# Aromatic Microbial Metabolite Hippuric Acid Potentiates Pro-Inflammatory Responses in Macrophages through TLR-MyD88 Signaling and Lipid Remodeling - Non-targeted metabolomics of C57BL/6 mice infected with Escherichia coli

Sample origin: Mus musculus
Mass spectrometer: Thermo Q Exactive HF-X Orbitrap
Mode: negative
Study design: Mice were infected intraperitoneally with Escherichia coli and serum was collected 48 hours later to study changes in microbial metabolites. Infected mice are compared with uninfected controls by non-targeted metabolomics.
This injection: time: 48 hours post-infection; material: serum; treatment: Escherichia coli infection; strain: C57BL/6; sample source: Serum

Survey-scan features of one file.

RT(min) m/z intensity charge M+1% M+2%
11.01 394.8846 2.0e5 - - -
11.01 470.8799 1.7e5 - - -
11.01 394.8726 1.7e5 - - -
11.03 392.8772 1.5e6 - - -
11.03 360.9500 1.2e6 - - -
11.03 372.9027 9.4e5 - - -
11.03 111.0087 8.6e5 - - -
11.03 272.9337 8.5e5 - - -
11.03 151.0400 2.4e5 - - -
11.05 214.9368 2.9e6 1 16 17
11.05 75.0087 6.3e5 - - -
11.05 374.8665 6.1e5 - - -
11.05 246.9919 5.4e5 - - -
11.05 201.9479 2.2e5 - - -
11.05 80.9651 1.8e5 - - -
11.07 351.0571 3.6e6 1 12 -
11.07 138.0196 2.9e6 - - -
11.07 274.8822 2.2e6 - - -
11.07 726.7959 2.0e6 1 10 -
11.07 548.8546 7.9e5 - - -
11.07 548.8672 7.5e5 - - -
11.07 358.9068 7.3e5 - - -
11.07 550.8312 5.7e5 - - -
11.07 448.8980 3.9e5 - - -
11.07 282.9532 3.9e5 - - -
11.07 275.8822 2.2e5 - - -
11.07 357.9102 2.0e5 - - -
11.07 802.8053 1.7e5 - - -
11.09 91.0220 2.2e6 - - -
11.09 372.8905 9.9e5 - - -
11.09 352.9251 5.6e5 - - -
11.09 248.8871 5.3e5 - - -
11.09 902.7596 2.3e5 - - -
11.09 626.8404 1.9e5 - - -
11.11 88.9880 2.6e6 - - -
11.11 138.9706 2.0e6 - - -
11.11 724.8186 3.5e5 - - -
11.11 342.9392 3.2e5 - - -
11.11 146.0247 1.7e5 - - -
11.13 115.0764 1.4e6 - - -
11.13 249.8850 4.6e5 - - -
11.13 534.8710 3.1e5 - - -
11.15 174.9520 1.4e6 - - -
11.15 174.9505 5.6e5 - - -
11.15 247.0573 5.4e5 - - -
11.15 130.0225 4.8e5 - - -
11.15 582.8051 3.5e5 - - -
11.15 174.9700 2.7e5 - - -
11.15 351.3113 2.5e5 - - -
11.15 394.8374 2.4e5 - - -
11.16 94.9903 2.5e6 - - -
11.16 174.9611 1.4e6 - - -
11.16 191.0117 5.9e5 - - -
11.16 191.0402 4.5e5 - - -
11.16 158.9253 2.3e5 - - -
11.16 434.8173 2.1e5 - - -
11.18 93.0345 3.5e6 - - -
11.18 191.0229 3.1e6 - - -
11.18 98.9558 2.8e6 - - -
11.18 174.9593 2.5e6 1 7 88
11.18 166.9751 2.4e6 - - -
11.18 366.9839 8.8e5 - - -
11.18 191.0272 7.3e5 - - -
11.18 359.0024 5.9e5 - - -
11.18 106.9646 5.2e5 - - -
11.18 407.8384 2.8e5 - - -
11.18 254.8808 1.7e5 - - -
11.18 114.9962 1.7e5 - - -
11.20 264.9426 3.2e6 - - -
11.20 422.9038 1.3e6 - - -
11.20 406.8406 7.4e5 - - -
11.20 174.9375 4.9e5 - - -
11.20 202.9497 4.4e5 - - -
11.20 174.9494 3.8e5 - - -
11.20 176.9264 3.2e5 - - -
11.20 204.9450 3.0e5 - - -
11.20 190.2534 2.9e5 - - -
11.20 191.7907 2.7e5 - - -
11.20 126.9886 2.7e5 - - -
11.20 79.9574 2.1e5 - - -
11.20 162.9345 1.8e5 - - -
11.20 184.9547 1.8e5 - - -
11.20 758.7695 1.8e5 - - -
11.20 194.9360 1.7e5 - - -
11.20 598.8677 1.6e5 - - -
11.22 246.9395 3.3e6 1 6 37
11.22 234.9395 1.1e6 - - -
11.22 95.0062 5.6e5 - - -
11.22 176.9168 5.3e5 - - -
11.22 160.9390 4.8e5 - - -
11.22 132.9690 3.6e5 - - -
11.22 470.8576 3.1e5 - - -
11.22 388.9534 3.0e5 - - -
11.22 247.9374 3.0e5 - - -
11.22 91.9314 2.5e5 - - -
11.22 346.9024 1.8e5 - - -
11.22 174.9141 1.7e5 - - -
11.22 68.2319 1.7e5 - - -
11.22 146.9597 1.7e5 - - -
11.24 212.9892 1.1e6 1 18 17
11.24 147.0298 9.8e5 - - -
11.24 131.9713 9.2e5 - - -
11.24 97.9594 6.4e5 - - -
11.24 230.9998 6.4e5 - - -
11.24 89.9257 6.1e5 - - -
11.24 217.0161 6.1e5 - - -
11.24 90.9335 5.7e5 - - -
11.24 158.9503 5.1e5 - - -
11.24 424.8993 4.9e5 - - -
11.24 294.9934 4.3e5 - - -
11.24 344.9069 3.9e5 - - -
11.24 156.9421 3.4e5 - - -
11.24 236.9349 3.2e5 - - -
11.24 624.8528 2.7e5 - - -
11.24 423.9012 2.5e5 - - -
11.24 91.9211 2.4e5 - - -
11.24 504.8081 2.3e5 - - -
11.24 80.9650 2.2e5 - - -
11.24 175.9524 2.1e5 - - -
11.24 108.9238 2.1e5 - - -
11.24 294.8936 2.1e5 - - -
11.24 249.1497 1.7e5 - - -
11.24 130.9647 1.7e5 - - -
11.26 191.0249 1.7e6 - - -
11.26 174.9523 1.5e6 - - -
11.26 448.8885 1.5e6 - - -
11.26 106.9284 6.4e5 - - -
11.26 98.9643 6.1e5 - - -
11.26 196.9316 5.9e5 - - -
11.26 195.9268 5.3e5 - - -
11.26 191.0042 3.6e5 - - -
11.26 294.9061 2.9e5 - - -
11.26 132.9440 2.6e5 - - -
11.26 520.8711 2.2e5 - - -
11.26 470.8700 2.1e5 - - -
11.26 680.7732 1.9e5 - - -
11.26 118.9419 1.9e5 - - -
11.26 154.9986 1.9e5 - - -
11.26 328.8438 1.8e5 - - -
11.28 196.9235 3.3e6 - - -
11.28 132.9691 2.6e5 - - -
11.28 107.9262 1.7e5 - - -
11.29 290.9832 3.2e5 - - -
11.29 174.9426 2.5e5 - - -
11.29 403.8324 2.4e5 - - -
11.31 84.0091 3.5e6 1 5 -
11.31 408.8360 2.9e5 - - -
11.31 191.0340 2.7e5 - - -
11.33 174.9693 3.0e5 - - -
11.33 175.6325 2.0e5 - - -
11.35 250.8826 2.3e5 - - -
11.35 174.2848 1.8e5 - - -
11.39 174.9612 1.4e6 - - -
11.39 174.9747 4.6e5 - - -
11.41 93.0345 3.6e6 - - -
11.41 96.9696 2.5e6 - - -
11.41 174.9524 1.2e6 - - -
11.43 94.9903 1.9e6 - - -
11.43 174.9618 1.0e6 - - -
11.43 174.9648 3.8e5 - - -
11.43 138.9355 1.9e5 - - -
11.44 174.9527 1.6e6 - - -
11.44 115.0764 1.3e6 - - -
11.44 174.9380 4.3e5 - - -
11.44 534.8711 3.4e5 - - -
11.44 174.9441 2.6e5 - - -
11.44 790.8326 2.4e5 - - -
11.44 80.9651 2.3e5 - - -
11.46 214.9368 3.1e6 - - -
11.46 73.0295 6.9e5 - - -
11.46 878.8148 3.7e5 - - -
11.46 156.9498 3.2e5 - - -
11.48 91.0221 2.4e6 - - -
11.48 87.0087 4.6e5 - - -
11.48 174.9640 3.9e5 - - -
11.48 713.8401 1.7e5 - - -
11.50 143.1077 1.9e6 - - -
11.50 175.0246 1.7e5 - - -
11.52 93.0345 3.3e6 - - -
11.52 157.1233 1.8e6 - - -
11.52 154.9656 5.5e5 - - -
11.52 205.0353 3.1e5 - - -
11.52 966.7972 1.9e5 - - -
11.54 801.8221 2.0e5 - - -
11.56 702.8503 7.2e5 - - -
11.56 448.8980 2.4e5 - - -
11.56 87.7321 2.2e5 - - -
11.56 135.0451 2.0e5 - - -
11.57 91.0221 2.2e6 - - -
11.57 87.0088 3.5e5 - - -
11.57 350.9080 2.1e5 - - -
11.57 289.9978 1.9e5 - - -
11.59 726.7958 1.9e6 - - -
11.59 174.9751 3.4e5 - - -
11.59 528.8896 2.9e5 - - -
11.61 214.9368 2.4e6 - - -
11.63 143.1077 1.8e6 - - -
11.63 612.7588 3.3e5 1 30 27
11.63 87.7312 2.6e5 - - -
11.63 305.8756 2.4e5 - - -
11.63 350.9337 1.9e5 - - -
11.65 89.0244 8.1e5 - - -
11.65 96.9600 5.0e5 - - -
11.65 174.9761 3.6e5 - - -
11.67 200.9532 4.3e5 - - -
11.67 174.9380 3.8e5 - - -
11.67 902.7599 2.2e5 - - -
11.67 727.7975 1.9e5 - - -
11.69 231.9923 1.1e6 1 7 -
11.69 191.0156 8.1e5 - - -
11.71 173.0093 2.5e6 1 5 -
11.71 117.0193 5.2e5 - - -
11.71 326.8457 4.9e5 2 41 -
11.71 85.0295 4.8e5 - - -
11.71 343.3220 2.0e5 - - -
11.72 111.0087 2.4e6 - - -
11.72 601.1979 6.8e5 2 63 -
11.72 191.0150 5.7e5 - - -
11.72 400.4623 5.5e5 3 45 -
11.72 386.0335 3.9e5 - - -
11.72 343.8212 3.2e5 - - -
11.72 300.0950 2.1e5 - - -
11.72 92.0217 1.6e5 - - -
11.74 154.9987 3.9e5 - - -
11.78 138.0196 2.6e6 - - -
11.80 344.3197 9.5e5 2 22 -
11.80 191.0158 3.1e5 - - -
11.82 91.0221 2.0e6 - - -
11.82 153.0193 1.3e6 - - -
11.84 246.9919 1.7e6 1 8 3
11.84 196.9386 1.3e6 - - -
11.84 109.0294 2.6e5 - - -
11.86 138.0196 2.5e6 - - -
11.86 94.9903 1.4e6 - - -
11.86 626.8407 1.7e5 - - -
11.89 78.9591 2.6e6 - - -
11.89 121.0294 1.6e6 - - -
11.89 116.9285 1.3e6 - - -
11.89 171.1392 8.4e5 - - -
11.89 158.8931 2.0e5 - - -
11.89 476.7999 1.8e5 - - -
11.91 174.9524 1.1e6 - - -
11.91 478.8007 2.5e5 - - -
11.91 161.8940 2.2e5 - - -
11.91 475.8012 1.7e5 - - -
11.93 162.8935 5.0e5 - - -
11.95 143.1077 1.9e6 - - -
11.95 160.8928 3.8e5 - - -
11.95 164.8954 2.5e5 - - -
11.97 101.0608 1.2e6 - - -
11.97 156.8949 3.5e5 - - -
11.97 159.8939 3.3e5 - - -
11.97 472.8022 1.7e5 - - -
11.99 96.9697 1.9e6 - - -
12.01 138.0197 2.6e6 - - -
12.01 229.9541 2.8e5 - - -
12.04 96.9601 3.4e5 - - -
12.04 351.8965 1.9e5 - - -
12.06 157.1234 1.7e6 - - -
12.08 138.0196 2.7e6 - - -
12.10 91.0221 2.0e6 - - -
12.10 96.9697 1.9e6 - - -
12.10 196.9387 1.3e6 - - -
12.10 350.9333 1.8e5 - - -
12.12 143.1077 1.8e6 - - -
12.14 145.0143 2.5e5 - - -
12.16 233.0304 8.4e5 1 10 -
12.16 202.9432 3.9e5 - - -
12.16 357.9104 2.1e5 - - -
12.18 138.0196 2.4e6 - - -
12.18 116.9285 1.4e6 - - -
12.18 358.9069 7.7e5 - - -
12.19 156.9497 1.8e5 - - -
12.19 174.9702 1.7e5 - - -
12.21 93.0346 3.6e6 - - -
12.21 156.9433 4.7e5 - - -
12.21 219.0148 2.0e5 - - -
12.23 156.9503 2.0e5 - - -
12.23 350.9339 1.7e5 - - -
12.25 143.1077 1.8e6 - - -
12.25 101.0608 1.1e6 - - -
12.25 80.9652 1.9e5 - - -
12.27 138.0197 2.8e6 - - -
12.27 115.0764 1.4e6 - - -
12.27 87.0451 9.7e5 - - -
12.31 91.0221 2.0e6 - - -
12.31 166.0543 9.5e5 - - -
12.31 550.8314 7.7e5 - - -
12.31 658.7114 1.9e5 2 59 -
12.33 196.8949 3.6e5 - - -
12.33 327.8398 3.5e5 2 26 -
12.33 276.8805 2.7e5 - - -
12.33 813.7961 2.1e5 - - -
12.33 350.9087 1.9e5 - - -
12.34 320.0084 3.3e6 1 10 4
12.34 116.9285 2.0e6 - - -
12.34 174.9757 2.6e5 - - -
12.34 327.3417 1.9e5 - - -
12.34 825.7697 1.7e5 - - -
12.36 78.9591 2.0e6 - - -
12.36 240.0515 4.6e5 - - -
12.38 93.0346 3.4e6 - - -
12.38 143.1077 1.7e6 - - -
12.40 157.1234 1.8e6 - - -
12.40 101.0608 1.2e6 - - -
12.40 725.8138 1.7e5 - - -
12.42 174.9527 9.5e5 - - -
12.44 91.0221 2.1e6 - - -
12.44 143.1078 1.9e6 - - -
12.44 272.9925 6.4e5 - - -
12.44 174.9439 1.8e5 - - -
12.46 78.9591 1.9e6 - - -
12.48 138.0197 2.6e6 - - -
12.50 374.8667 8.8e5 - - -
12.50 350.9309 1.8e5 - - -
12.51 174.9380 2.8e5 - - -
12.53 143.1077 1.8e6 - - -
12.53 116.9285 1.8e6 - - -
12.53 350.9325 1.9e5 - - -
12.55 724.8328 2.5e5 - - -
12.55 178.8844 1.7e5 - - -
12.57 174.9368 2.4e5 - - -
12.59 101.0608 1.2e6 - - -
12.61 174.9524 8.3e5 - - -
12.65 116.9285 1.8e6 - - -
12.65 96.9697 1.5e6 - - -
12.65 115.0764 1.3e6 - - -
12.66 86.9747 3.2e6 - - -
12.66 176.9608 1.2e6 - - -
12.66 174.9753 2.8e5 - - -
12.68 194.9059 9.4e5 - - -
12.72 91.0221 2.2e6 - - -
12.74 93.0346 3.1e6 - - -
12.74 138.0198 2.4e6 - - -
12.76 87.0451 8.6e5 - - -
12.76 216.9343 2.9e5 - - -
12.78 241.0026 5.6e5 - - -
12.80 166.9937 5.3e5 - - -
12.83 138.0196 2.7e6 - - -
12.83 143.1077 1.7e6 - - -
12.83 131.0826 2.2e5 - - -
12.85 78.9591 1.8e6 - - -
12.85 116.9285 1.5e6 - - -
12.93 86.9747 2.8e6 1 2 -
12.95 174.9525 7.7e5 - - -
12.95 583.8032 1.7e5 - - -
12.97 143.1077 1.8e6 - - -
12.97 114.9330 8.5e5 - - -
12.97 288.9015 8.4e5 - - -
13.02 93.0346 3.3e6 - - -
13.02 138.0197 2.4e6 - - -
13.02 342.3165 2.6e5 - - -
13.04 96.9697 1.4e6 - - -
13.04 101.0608 1.2e6 - - -
13.04 176.9609 1.1e6 - - -
13.04 174.9384 2.2e5 - - -
13.04 196.9762 1.7e5 - - -
13.06 156.9500 1.9e5 - - -
13.06 350.9337 1.8e5 - - -
13.08 174.9752 2.5e5 - - -
13.10 254.9819 2.3e6 - - -
13.10 196.9387 1.6e6 - - -
13.12 166.0543 9.4e5 - - -
13.12 94.9903 7.6e5 - - -
13.12 80.9652 2.1e5 - - -
13.15 96.9697 1.4e6 - - -
13.15 174.9525 7.9e5 - - -
13.17 254.9819 3.4e6 1 6 4
13.19 143.1078 1.7e6 - - -
13.19 174.9531 6.8e5 - - -
13.21 101.0608 1.1e6 - - -
13.21 87.0452 8.2e5 - - -
13.23 138.0197 2.5e6 - - -
13.23 116.9285 1.7e6 - - -
13.25 350.9083 1.7e5 - - -
13.27 227.9927 3.2e5 - - -
13.29 143.1079 1.5e6 - - -
13.29 238.9870 6.1e5 - - -
13.30 93.0346 3.2e6 - - -
13.30 157.1234 1.7e6 - - -
13.34 96.9697 1.3e6 - - -
13.36 214.9369 1.7e6 - - -
13.40 809.2582 2.5e6 2 81 -
13.40 116.9285 1.6e6 - - -
13.40 404.3755 2.2e5 - - -
13.40 270.0081 2.2e5 - - -
13.42 539.1689 8.3e5 3 73 -
13.42 89.0244 6.2e5 - - -
13.42 404.1247 3.0e5 2 38 -
13.42 323.2991 2.1e5 - - -
13.44 445.9723 2.2e5 - - -
13.44 323.0983 1.9e5 - - -
13.44 269.2483 1.7e5 - - -
13.46 269.0808 2.4e5 3 51 -
13.47 91.0221 1.9e6 - - -
13.47 234.9236 1.9e6 - - -
13.47 174.9524 7.6e5 - - -
13.49 115.0764 1.3e6 - - -
13.49 101.0608 1.2e6 - - -
13.49 145.0983 1.1e6 - - -
